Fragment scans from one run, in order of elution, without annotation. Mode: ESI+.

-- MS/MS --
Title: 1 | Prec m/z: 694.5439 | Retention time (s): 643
[152.044,2]
[279.215,1]
[374.296,16]
[375.298,4]
[376.311,2]
[438.296,35]
[439.300,9]
[440.295,2]
[559.508,1]
[614.550,1]
[630.544,29]
[631.548,12]
[632.549,3]
[694.544,100]

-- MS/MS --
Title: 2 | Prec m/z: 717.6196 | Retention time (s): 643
[90.004,6]
[108.018,27]
[323.187,7]
[334.303,4]
[352.313,100]
[353.315,22]
[398.304,9]
[399.304,2]
[416.313,93]
[417.317,25]
[418.313,7]
[715.546,2]

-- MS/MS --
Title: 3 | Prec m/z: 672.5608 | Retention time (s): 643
[90.004,3]
[108.017,19]
[334.299,7]
[352.312,100]
[353.315,23]
[354.321,2]
[398.303,4]
[416.313,39]
[417.317,9]
[418.316,4]

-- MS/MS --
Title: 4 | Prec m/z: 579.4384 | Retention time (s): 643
[181.064,9]
[282.265,7]
[293.123,11]
[309.120,10]
[323.188,100]
[324.192,19]
[325.204,22]
[327.217,13]
[349.182,7]
[576.422,8]
[576.464,18]
[577.408,9]
[577.448,8]
[579.441,50]

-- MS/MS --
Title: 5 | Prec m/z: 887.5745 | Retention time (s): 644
[531.240,9]
[549.245,8]
[559.229,12]
[591.260,100]
[592.265,45]
[593.277,11]
[608.258,22]
[609.272,51]
[610.279,29]
[870.562,7]
[884.633,19]
[885.548,9]
[885.633,14]
[887.571,29]

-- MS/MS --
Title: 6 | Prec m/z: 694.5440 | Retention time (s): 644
[152.044,2]
[279.215,2]
[374.296,16]
[375.300,4]
[376.308,2]
[438.297,34]
[439.300,9]
[440.297,2]
[473.430,1]
[559.507,1]
[630.545,28]
[631.548,13]
[632.552,2]
[694.544,100]

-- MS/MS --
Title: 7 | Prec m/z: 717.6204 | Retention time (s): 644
[90.004,3]
[108.017,22]
[334.304,4]
[352.312,100]
[353.316,23]
[354.321,3]
[398.302,6]
[399.298,3]
[416.313,86]
[417.316,27]
[418.314,7]
[714.527,2]
[715.523,3]
[715.585,3]

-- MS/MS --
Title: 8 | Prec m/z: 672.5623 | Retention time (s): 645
[90.005,3]
[108.017,24]
[334.300,8]
[352.312,100]
[353.315,24]
[354.317,3]
[358.300,2]
[398.301,4]
[416.313,36]
[417.318,6]
[418.309,3]
[422.308,3]
[669.519,3]
[669.579,2]

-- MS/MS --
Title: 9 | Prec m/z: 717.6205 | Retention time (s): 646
[90.004,7]
[108.017,25]
[334.305,2]
[349.190,7]
[352.312,100]
[353.315,25]
[354.320,4]
[398.298,7]
[416.313,74]
[417.316,15]
[418.314,5]
[714.533,6]
[715.035,3]
[715.556,5]

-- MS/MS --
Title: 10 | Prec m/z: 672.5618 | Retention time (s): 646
[90.003,7]
[108.018,25]
[123.013,7]
[251.111,5]
[279.108,4]
[352.312,100]
[353.315,16]
[416.314,33]
[417.319,10]
[437.201,5]
[669.554,14]
[670.411,5]
[670.526,5]
[670.575,6]

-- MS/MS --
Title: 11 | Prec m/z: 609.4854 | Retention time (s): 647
[109.074,10]
[181.063,13]
[255.103,9]
[307.193,11]
[325.203,100]
[326.207,27]
[357.228,9]
[606.457,9]
[606.538,10]
[607.290,10]
[607.359,9]
[607.441,17]
[607.470,21]
[609.483,62]

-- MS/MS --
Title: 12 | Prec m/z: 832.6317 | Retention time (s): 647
[195.080,2]
[295.139,2]
[390.180,1]
[425.212,1]
[437.179,1]
[523.239,1]
[694.536,3]
[695.546,1]
[829.596,4]
[829.681,2]
[830.102,2]
[830.618,3]
[831.116,3]
[832.631,100]

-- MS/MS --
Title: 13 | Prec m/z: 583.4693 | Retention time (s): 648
[264.255,4]
[266.271,4]
[280.248,2]
[282.266,5]
[327.219,35]
[328.221,6]
[546.527,2]
[548.540,2]
[564.535,3]
[566.547,8]
[580.447,2]
[581.274,2]
[581.451,13]
[583.467,100]

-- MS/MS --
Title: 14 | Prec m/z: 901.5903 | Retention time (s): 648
[531.236,10]
[559.231,11]
[563.264,14]
[565.248,8]
[591.260,100]
[592.263,43]
[593.267,10]
[622.280,8]
[623.286,36]
[624.291,16]
[625.270,18]
[869.561,20]
[870.566,15]
[901.587,37]

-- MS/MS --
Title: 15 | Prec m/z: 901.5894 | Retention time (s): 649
[531.236,12]
[538.255,8]
[559.231,10]
[563.264,14]
[591.259,100]
[592.263,43]
[593.268,10]
[622.279,10]
[623.284,32]
[624.286,14]
[625.266,25]
[869.563,16]
[870.565,11]
[901.588,26]

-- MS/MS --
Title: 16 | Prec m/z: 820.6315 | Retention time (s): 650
[184.050,1]
[496.321,1]
[538.255,1]
[539.255,2]
[753.545,1]
[759.534,1]
[761.553,1]
[817.570,2]
[817.663,1]
[818.586,1]
[818.686,1]
[820.631,100]

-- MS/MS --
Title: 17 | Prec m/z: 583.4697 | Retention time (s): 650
[264.254,12]
[265.243,4]
[282.266,19]
[284.282,6]
[300.278,16]
[318.288,6]
[327.219,73]
[328.221,16]
[548.532,4]
[564.531,4]
[566.549,21]
[567.553,8]
[581.451,10]
[583.469,100]

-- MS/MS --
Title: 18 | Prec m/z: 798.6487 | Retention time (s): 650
[184.052,74]
[259.228,25]
[276.254,100]
[277.256,26]
[342.328,18]
[438.393,18]
[600.575,35]
[601.575,18]
[618.586,20]
[619.588,14]
[780.642,18]
[781.645,14]
[796.570,15]
[796.627,16]

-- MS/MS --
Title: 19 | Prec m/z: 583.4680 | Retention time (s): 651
[264.255,7]
[282.266,10]
[283.268,3]
[284.284,4]
[300.279,9]
[318.290,4]
[327.219,77]
[328.222,19]
[566.551,11]
[567.555,3]
[580.645,3]
[581.275,2]
[581.451,7]
[583.468,100]

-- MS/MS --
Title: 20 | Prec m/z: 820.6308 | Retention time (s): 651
[158.941,1]
[538.260,1]
[539.259,2]
[753.545,1]
[759.533,3]
[760.538,2]
[817.461,1]
[817.556,3]
[817.621,2]
[817.715,2]
[818.575,2]
[818.625,2]
[818.692,1]
[820.631,100]

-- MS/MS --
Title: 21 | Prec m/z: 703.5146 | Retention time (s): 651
[325.147,1]
[409.385,1]
[448.244,1]
[479.259,4]
[591.386,16]
[592.392,7]
[593.394,2]
[607.396,1]
[700.514,2]
[700.561,1]
[701.376,2]
[701.575,4]
[702.012,2]
[703.516,100]

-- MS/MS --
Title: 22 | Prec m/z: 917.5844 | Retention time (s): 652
[551.262,100]
[552.268,54]
[553.271,13]
[554.273,3]
[579.255,3]
[607.255,6]
[638.272,5]
[639.280,51]
[640.284,19]
[641.286,5]
[830.579,10]
[831.575,7]
[885.558,5]
[917.583,61]

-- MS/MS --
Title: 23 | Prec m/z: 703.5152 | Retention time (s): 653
[107.055,2]
[123.014,2]
[255.194,2]
[319.179,2]
[403.202,2]
[479.256,3]
[591.385,20]
[592.389,7]
[607.390,2]
[663.448,2]
[700.538,4]
[700.643,2]
[701.567,6]
[703.513,100]

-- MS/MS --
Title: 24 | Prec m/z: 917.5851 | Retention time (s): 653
[551.263,100]
[552.269,69]
[553.275,21]
[579.254,8]
[607.247,10]
[637.228,8]
[638.271,6]
[639.280,48]
[640.279,29]
[641.287,8]
[830.569,12]
[831.573,12]
[885.549,5]
[917.578,61]

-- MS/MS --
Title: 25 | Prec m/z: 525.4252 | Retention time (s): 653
[81.033,2]
[107.056,2]
[181.062,3]
[197.062,3]
[235.115,4]
[237.094,4]
[251.111,3]
[269.173,6]
[269.213,3]
[280.152,2]
[522.594,27]
[523.250,5]
[523.600,20]
[525.426,100]

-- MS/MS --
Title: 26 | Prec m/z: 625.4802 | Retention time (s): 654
[279.217,6]
[309.207,100]
[310.211,20]
[369.232,9]
[393.967,5]
[477.986,5]
[540.004,10]
[555.435,7]
[563.446,6]
[565.457,18]
[566.458,9]
[622.028,57]
[623.037,17]
[625.487,6]

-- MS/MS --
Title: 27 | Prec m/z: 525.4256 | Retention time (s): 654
[123.014,8]
[181.064,10]
[235.114,8]
[237.094,7]
[269.212,15]
[307.144,6]
[349.192,6]
[463.261,7]
[522.552,7]
[522.595,66]
[523.212,7]
[523.287,11]
[523.598,35]
[525.422,100]

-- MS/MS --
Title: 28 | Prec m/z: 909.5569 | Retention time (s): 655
[511.243,5]
[537.225,26]
[538.224,6]
[555.236,20]
[556.237,7]
[581.214,13]
[582.223,6]
[587.263,13]
[613.239,18]
[614.251,6]
[631.253,100]
[632.254,38]
[633.257,8]
[909.558,81]

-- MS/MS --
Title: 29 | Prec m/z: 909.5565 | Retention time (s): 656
[537.226,29]
[538.228,13]
[555.234,23]
[556.239,8]
[581.215,15]
[582.218,6]
[587.261,17]
[588.266,7]
[613.243,16]
[614.252,7]
[631.253,100]
[632.255,38]
[633.261,8]
[909.554,81]

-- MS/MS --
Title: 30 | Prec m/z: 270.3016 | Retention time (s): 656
[83.049,3]
[102.095,5]
[184.186,5]
[186.200,31]
[187.202,6]
[226.233,7]
[230.119,4]
[270.301,100]

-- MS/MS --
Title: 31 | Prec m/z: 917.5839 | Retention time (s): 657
[503.241,12]
[552.271,12]
[565.243,15]
[579.257,41]
[580.262,20]
[607.253,34]
[608.258,14]
[639.281,74]
[640.286,34]
[641.283,9]
[885.556,48]
[886.560,30]
[887.561,10]
[917.583,100]

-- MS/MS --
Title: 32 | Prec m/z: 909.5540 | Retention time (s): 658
[537.221,23]
[538.226,9]
[555.235,21]
[556.240,8]
[581.214,19]
[582.217,5]
[587.264,14]
[588.263,4]
[613.242,14]
[614.240,7]
[631.252,100]
[632.256,37]
[633.256,10]
[909.555,83]

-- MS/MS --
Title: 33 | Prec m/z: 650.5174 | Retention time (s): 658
[237.096,4]
[330.266,8]
[331.268,4]
[332.283,4]
[348.277,6]
[394.267,32]
[395.276,3]
[586.517,32]
[587.520,16]
[647.430,12]
[647.484,5]
[647.539,9]
[648.533,5]
[650.514,100]

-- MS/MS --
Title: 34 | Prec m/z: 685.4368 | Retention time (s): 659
[683.519,1]
[685.437,100]

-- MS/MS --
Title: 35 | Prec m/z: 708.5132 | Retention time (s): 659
[439.200,12]
[440.202,5]
[495.262,77]
[496.265,23]
[497.271,3]
[551.327,97]
[552.331,36]
[553.333,7]
[607.390,100]
[608.393,44]
[609.394,5]
[663.454,77]
[664.457,38]
[665.462,11]

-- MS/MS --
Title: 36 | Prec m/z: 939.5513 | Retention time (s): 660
[555.183,15]
[556.188,8]
[601.229,100]
[602.231,44]
[603.229,28]
[628.222,8]
[629.225,21]
[630.225,14]
[631.228,7]
[660.243,15]
[661.250,13]
[879.530,11]
[880.538,6]
[939.551,9]

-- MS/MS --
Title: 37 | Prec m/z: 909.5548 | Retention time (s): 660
[247.151,9]
[537.224,26]
[538.234,12]
[555.238,22]
[556.236,9]
[581.217,22]
[587.258,15]
[613.240,16]
[628.242,8]
[629.229,11]
[631.252,100]
[632.255,41]
[633.264,15]
[909.554,98]

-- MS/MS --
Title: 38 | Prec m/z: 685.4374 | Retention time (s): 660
[685.437,100]

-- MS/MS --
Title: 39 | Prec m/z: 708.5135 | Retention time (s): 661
[439.197,15]
[440.202,4]
[495.262,82]
[496.266,28]
[497.270,5]
[551.327,95]
[552.329,38]
[553.334,7]
[607.391,100]
[608.395,42]
[609.397,9]
[663.455,76]
[664.459,39]
[665.462,8]

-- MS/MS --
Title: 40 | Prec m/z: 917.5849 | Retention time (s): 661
[503.239,11]
[552.271,12]
[565.239,13]
[579.261,42]
[580.264,25]
[581.269,9]
[607.255,25]
[639.281,68]
[640.285,27]
[799.557,9]
[885.556,35]
[886.563,18]
[887.566,8]
[917.584,100]

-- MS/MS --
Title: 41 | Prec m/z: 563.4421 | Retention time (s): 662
[133.075,4]
[145.075,3]
[159.097,5]
[183.096,4]
[282.265,5]
[307.194,13]
[308.194,4]
[309.206,2]
[310.300,3]
[560.508,4]
[561.358,5]
[561.401,6]
[561.443,4]
[563.441,100]

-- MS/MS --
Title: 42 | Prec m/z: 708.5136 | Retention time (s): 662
[439.198,17]
[440.202,4]
[495.262,83]
[496.266,28]
[497.268,4]
[551.327,100]
[552.330,37]
[553.333,7]
[607.390,94]
[608.394,42]
[609.397,9]
[663.455,70]
[664.458,33]
[665.461,6]

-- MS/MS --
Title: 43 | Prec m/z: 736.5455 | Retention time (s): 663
[74.060,76]
[75.063,5]
[416.306,13]
[417.314,4]
[480.307,21]
[481.309,8]
[607.389,5]
[630.548,4]
[663.459,5]
[669.542,16]
[670.552,10]
[672.553,23]
[673.557,11]
[736.556,100]

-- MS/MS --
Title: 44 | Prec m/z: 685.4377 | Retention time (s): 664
[685.437,100]

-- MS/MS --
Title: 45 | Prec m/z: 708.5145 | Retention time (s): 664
[439.199,18]
[440.205,4]
[495.263,90]
[496.265,28]
[497.270,5]
[551.327,100]
[552.331,43]
[553.335,7]
[607.390,89]
[608.394,42]
[609.397,11]
[663.455,72]
[664.458,35]
[665.462,8]

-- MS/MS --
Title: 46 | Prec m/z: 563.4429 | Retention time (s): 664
[91.021,5]
[93.036,5]
[123.014,6]
[145.076,6]
[159.092,6]
[282.265,7]
[305.201,4]
[307.191,19]
[310.294,5]
[560.519,61]
[561.392,10]
[561.440,8]
[561.520,16]
[563.441,100]

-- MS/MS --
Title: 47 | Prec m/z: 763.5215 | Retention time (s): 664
[101.039,100]
[102.038,6]
[102.096,22]
[123.011,5]
[158.938,6]
[181.059,4]
[184.048,5]
[195.081,4]
[291.145,5]
[377.225,6]
[760.599,14]
[760.652,6]
[760.863,5]
[761.576,6]

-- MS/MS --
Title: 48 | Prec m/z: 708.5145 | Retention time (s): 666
[439.197,14]
[495.263,77]
[496.267,22]
[497.270,4]
[551.327,100]
[552.330,37]
[553.335,6]
[607.391,92]
[608.395,36]
[609.394,7]
[639.492,5]
[663.455,62]
[664.458,38]
[665.454,6]

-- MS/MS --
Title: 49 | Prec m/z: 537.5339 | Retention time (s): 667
[281.282,15]
[282.266,100]
[283.269,18]
[299.293,16]
[300.295,3]

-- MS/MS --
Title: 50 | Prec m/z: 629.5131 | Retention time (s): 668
[197.057,5]
[238.102,6]
[331.264,6]
[345.234,12]
[355.059,6]
[559.514,18]
[563.445,13]
[565.456,7]
[569.487,20]
[570.492,6]
[626.538,17]
[627.448,10]
[627.500,17]
[629.511,100]

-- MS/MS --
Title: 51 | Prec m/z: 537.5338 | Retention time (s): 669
[281.282,16]
[282.266,100]
[283.270,20]
[299.293,23]
[300.296,5]
[537.532,3]

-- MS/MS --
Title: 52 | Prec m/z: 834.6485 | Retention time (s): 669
[831.106,1]
[831.616,1]
[834.646,100]

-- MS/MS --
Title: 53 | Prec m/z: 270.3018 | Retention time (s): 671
[83.050,3]
[97.033,2]
[97.069,3]
[186.202,36]
[187.204,4]
[204.044,2]
[226.234,15]
[227.239,3]
[254.228,3]
[268.252,7]
[270.301,100]

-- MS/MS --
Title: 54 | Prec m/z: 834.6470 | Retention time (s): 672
[834.647,100]

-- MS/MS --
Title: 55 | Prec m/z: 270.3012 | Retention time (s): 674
[85.067,2]
[102.095,3]
[107.056,3]
[114.099,2]
[119.058,3]
[147.093,2]
[184.188,2]
[186.201,34]
[187.201,5]
[213.093,2]
[226.233,17]
[227.242,2]
[268.251,2]
[270.301,100]

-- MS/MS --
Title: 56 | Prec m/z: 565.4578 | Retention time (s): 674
[107.054,5]
[181.060,5]
[209.057,6]
[223.076,4]
[282.267,6]
[295.137,5]
[307.137,6]
[309.209,5]
[310.303,5]
[311.225,7]
[563.313,7]
[563.368,8]
[563.453,12]
[565.458,100]

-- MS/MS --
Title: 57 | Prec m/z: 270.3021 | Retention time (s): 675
[102.095,2]
[111.087,2]
[128.115,2]
[158.162,2]
[184.184,3]
[186.200,33]
[187.204,3]
[190.092,2]
[226.237,15]
[242.280,2]
[268.250,2]
[270.301,100]

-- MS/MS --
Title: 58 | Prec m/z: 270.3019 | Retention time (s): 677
[69.032,3]
[102.095,3]
[113.030,2]
[158.167,2]
[171.087,2]
[173.063,2]
[184.183,3]
[186.201,26]
[187.203,6]
[189.097,3]
[204.046,3]
[226.235,13]
[254.238,3]
[270.301,100]

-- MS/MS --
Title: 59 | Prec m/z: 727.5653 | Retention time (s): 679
[209.067,2]
[319.178,72]
[320.180,15]
[321.185,4]
[349.189,2]
[439.229,2]
[588.530,2]
[685.438,56]
[686.438,21]
[687.441,7]
[724.599,2]
[725.532,2]
[725.588,4]
[727.565,100]

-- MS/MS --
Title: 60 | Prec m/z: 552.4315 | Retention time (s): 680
[119.057,4]
[121.073,4]
[145.076,4]
[157.076,5]
[169.079,5]
[171.095,5]
[191.123,5]
[205.139,18]
[336.235,11]
[459.355,12]
[460.362,5]
[472.365,16]
[473.374,4]
[550.628,100]

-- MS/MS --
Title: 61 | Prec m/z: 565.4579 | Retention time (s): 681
[95.055,3]
[145.075,5]
[149.108,3]
[163.089,4]
[237.092,4]
[283.192,3]
[307.191,21]
[308.197,7]
[309.209,5]
[310.299,3]
[563.310,5]
[563.371,8]
[563.442,100]
[565.458,80]

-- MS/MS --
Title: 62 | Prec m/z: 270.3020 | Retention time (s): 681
[95.054,3]
[100.081,3]
[102.096,2]
[162.002,2]
[175.092,2]
[184.188,4]
[186.200,32]
[187.203,5]
[226.235,13]
[228.114,2]
[268.247,3]
[270.301,100]

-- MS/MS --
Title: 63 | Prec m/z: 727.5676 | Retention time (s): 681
[209.062,2]
[237.092,2]
[319.178,68]
[320.181,16]
[321.185,2]
[349.187,4]
[381.351,1]
[685.436,46]
[686.443,16]
[687.443,4]
[724.570,2]
[725.372,2]
[725.580,2]
[727.566,100]

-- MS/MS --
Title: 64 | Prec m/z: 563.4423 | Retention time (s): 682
[105.038,2]
[123.013,2]
[133.073,3]
[145.075,3]
[147.092,6]
[159.091,3]
[307.191,13]
[308.194,4]
[309.205,4]
[560.521,31]
[561.360,6]
[561.405,6]
[561.525,7]
[563.443,100]

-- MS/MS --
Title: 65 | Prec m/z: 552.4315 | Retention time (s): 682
[133.075,4]
[157.077,8]
[183.095,4]
[185.112,3]
[187.128,4]
[205.139,18]
[231.160,5]
[283.190,4]
[321.214,5]
[336.233,9]
[337.238,3]
[459.358,10]
[472.367,16]
[550.627,100]

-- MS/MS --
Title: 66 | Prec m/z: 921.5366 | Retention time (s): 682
[551.264,11]
[552.269,7]
[593.196,8]
[625.222,100]
[626.226,43]
[627.219,34]
[628.225,14]
[642.225,6]
[643.232,34]
[644.237,17]
[645.228,13]
[903.524,10]
[918.594,7]
[921.540,12]

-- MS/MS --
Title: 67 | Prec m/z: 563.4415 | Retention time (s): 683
[105.039,2]
[119.055,3]
[133.073,3]
[145.075,2]
[159.094,2]
[169.080,2]
[173.110,2]
[185.112,2]
[267.251,2]
[307.192,6]
[560.520,14]
[561.368,3]
[561.521,3]
[563.442,100]

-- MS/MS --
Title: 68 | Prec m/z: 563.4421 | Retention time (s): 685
[117.041,2]
[119.056,2]
[131.059,3]
[145.077,4]
[159.093,3]
[173.110,2]
[267.251,2]
[307.189,7]
[309.206,3]
[560.518,30]
[561.392,7]
[561.483,3]
[561.529,5]
[563.442,100]

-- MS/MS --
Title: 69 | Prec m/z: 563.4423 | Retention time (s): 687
[158.943,9]
[183.096,6]
[226.936,6]
[237.096,6]
[267.247,10]
[282.265,7]
[310.310,6]
[559.523,6]
[560.519,100]
[561.133,6]
[561.272,13]
[561.387,14]
[561.524,34]
[563.439,39]

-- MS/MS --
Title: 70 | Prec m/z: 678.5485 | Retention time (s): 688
[150.065,1]
[331.253,6]
[358.299,10]
[359.301,5]
[360.314,3]
[422.301,39]
[423.304,9]
[424.302,2]
[614.547,29]
[615.550,9]
[616.557,2]
[675.593,2]
[676.530,2]
[678.547,100]

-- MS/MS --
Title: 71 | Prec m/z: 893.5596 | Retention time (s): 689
[538.232,2]
[539.240,100]
[540.243,42]
[541.243,4]
[583.229,3]
[614.248,5]
[615.257,23]
[616.261,11]
[617.258,3]
[893.557,31]

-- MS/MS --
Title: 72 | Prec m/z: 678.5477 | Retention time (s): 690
[136.046,2]
[220.150,2]
[331.252,2]
[358.299,18]
[359.306,3]
[360.313,3]
[422.300,37]
[423.304,9]
[424.299,3]
[614.547,24]
[615.549,13]
[616.550,3]
[675.591,1]
[678.547,100]

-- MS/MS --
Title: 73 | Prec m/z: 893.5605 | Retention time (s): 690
[539.239,100]
[540.242,37]
[541.245,8]
[583.230,3]
[614.249,4]
[615.258,23]
[616.261,10]
[893.559,29]

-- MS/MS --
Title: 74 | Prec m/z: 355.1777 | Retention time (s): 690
[123.014,7]
[124.992,8]
[205.061,5]
[223.072,8]
[237.093,5]
[297.122,5]
[309.166,6]
[353.177,9]
[353.258,5]
[355.177,100]

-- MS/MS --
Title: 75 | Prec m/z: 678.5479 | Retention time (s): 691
[136.048,2]
[150.065,1]
[220.150,1]
[331.251,2]
[358.299,18]
[359.306,5]
[360.314,2]
[422.300,41]
[423.306,11]
[424.302,3]
[614.547,32]
[615.552,16]
[616.561,2]
[678.547,100]

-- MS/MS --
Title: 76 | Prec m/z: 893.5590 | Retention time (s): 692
[538.234,2]
[539.239,100]
[540.241,37]
[541.244,7]
[583.232,3]
[614.247,4]
[615.257,23]
[616.262,7]
[617.263,3]
[893.559,35]

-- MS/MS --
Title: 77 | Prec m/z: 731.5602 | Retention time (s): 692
[147.094,4]
[349.188,100]
[350.191,23]
[351.164,3]
[381.343,4]
[383.352,4]
[384.376,3]
[428.364,3]
[665.514,3]
[687.440,7]
[728.630,3]
[729.554,5]
[729.602,7]
[731.562,93]

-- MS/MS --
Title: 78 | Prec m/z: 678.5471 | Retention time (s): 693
[136.046,3]
[150.065,2]
[165.068,2]
[331.255,2]
[358.301,15]
[359.303,6]
[360.315,2]
[422.300,41]
[423.304,14]
[424.298,3]
[614.549,30]
[615.553,14]
[616.555,2]
[678.547,100]

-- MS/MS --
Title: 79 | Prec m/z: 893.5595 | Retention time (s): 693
[539.241,100]
[540.243,39]
[541.243,6]
[583.230,3]
[614.251,3]
[615.256,20]
[616.260,7]
[893.560,27]

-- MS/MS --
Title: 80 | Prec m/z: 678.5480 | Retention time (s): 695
[136.046,3]
[137.051,2]
[165.066,2]
[220.150,2]
[358.300,17]
[359.304,5]
[422.301,35]
[423.304,9]
[424.289,2]
[614.547,35]
[615.556,14]
[616.547,2]
[675.501,3]
[678.548,100]

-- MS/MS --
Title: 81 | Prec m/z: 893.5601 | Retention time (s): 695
[539.240,100]
[540.244,37]
[541.245,9]
[542.240,2]
[583.227,4]
[614.246,3]
[615.257,23]
[616.262,10]
[617.266,3]
[893.558,35]

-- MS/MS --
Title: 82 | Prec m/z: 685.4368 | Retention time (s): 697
[90.005,3]
[181.063,5]
[293.124,24]
[309.127,4]
[321.156,9]
[371.165,3]
[614.548,22]
[615.552,15]
[682.602,4]
[683.369,3]
[683.460,5]
[683.535,5]
[683.629,9]
[685.437,100]

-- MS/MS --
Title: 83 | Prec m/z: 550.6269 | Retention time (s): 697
[123.016,2]
[235.114,2]
[251.113,2]
[263.117,1]
[275.110,1]
[295.142,2]
[296.318,3]
[298.338,4]
[300.314,1]
[307.143,2]
[356.378,2]
[363.166,2]
[548.379,2]
[550.627,100]

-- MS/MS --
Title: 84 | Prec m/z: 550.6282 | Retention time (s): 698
[123.012,2]
[177.066,2]
[223.079,1]
[251.075,2]
[251.115,1]
[267.108,2]
[296.316,4]
[298.326,2]
[299.340,2]
[307.142,2]
[356.373,2]
[405.221,2]
[547.360,1]
[550.627,100]

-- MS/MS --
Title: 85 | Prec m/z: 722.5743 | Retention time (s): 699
[193.064,2]
[317.165,2]
[374.296,11]
[375.295,3]
[438.297,24]
[439.296,9]
[658.578,23]
[659.573,9]
[660.583,3]
[685.437,23]
[686.447,4]
[719.546,4]
[720.560,4]
[722.574,100]

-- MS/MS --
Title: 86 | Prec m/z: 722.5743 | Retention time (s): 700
[152.043,5]
[209.060,3]
[374.297,11]
[375.300,3]
[438.296,31]
[439.300,11]
[658.573,24]
[659.581,9]
[660.583,4]
[685.438,20]
[686.440,6]
[719.546,5]
[720.558,4]
[722.573,100]

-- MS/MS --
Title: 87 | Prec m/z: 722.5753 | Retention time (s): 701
[104.076,2]
[349.193,3]
[374.293,14]
[438.297,28]
[439.304,5]
[590.541,2]
[658.577,21]
[659.583,11]
[660.578,3]
[685.439,13]
[686.446,2]
[719.563,3]
[720.568,2]
[722.574,100]

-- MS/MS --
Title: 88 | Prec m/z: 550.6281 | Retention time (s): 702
[137.028,2]
[158.940,1]
[209.055,2]
[223.078,2]
[235.111,3]
[237.093,1]
[296.320,3]
[298.336,3]
[351.163,2]
[356.375,2]
[481.235,1]
[547.411,2]
[548.336,2]
[550.627,100]

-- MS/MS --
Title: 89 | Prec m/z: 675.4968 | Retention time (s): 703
[293.124,100]
[294.126,15]
[295.132,3]
[369.185,2]
[422.299,4]
[614.550,2]
[673.484,2]
[673.566,2]
[675.497,92]

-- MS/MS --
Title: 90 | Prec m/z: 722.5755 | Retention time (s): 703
[374.292,12]
[393.193,3]
[437.212,3]
[438.296,23]
[439.303,6]
[440.297,4]
[587.548,3]
[658.574,25]
[659.576,5]
[685.438,28]
[686.445,12]
[719.552,5]
[720.488,3]
[722.576,100]

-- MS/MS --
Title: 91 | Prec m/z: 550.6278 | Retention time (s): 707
[123.011,3]
[158.939,2]
[179.082,1]
[223.076,1]
[235.112,2]
[293.124,1]
[296.322,3]
[297.322,2]
[298.334,2]
[309.117,2]
[356.382,1]
[491.213,1]
[493.279,1]
[550.627,100]

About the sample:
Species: Sarcophyton glaucum
Acquired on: maXis
Method: C18 reverse phase, ESI positive, maXis
Material: soft coral, dried
Setting: marine, 5-30 m depth
Extract: dichloromethane-methanol (1:1)
Dataset: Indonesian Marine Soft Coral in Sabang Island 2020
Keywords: Diterpenoid, Cembrane, Sabang Island
MassIVE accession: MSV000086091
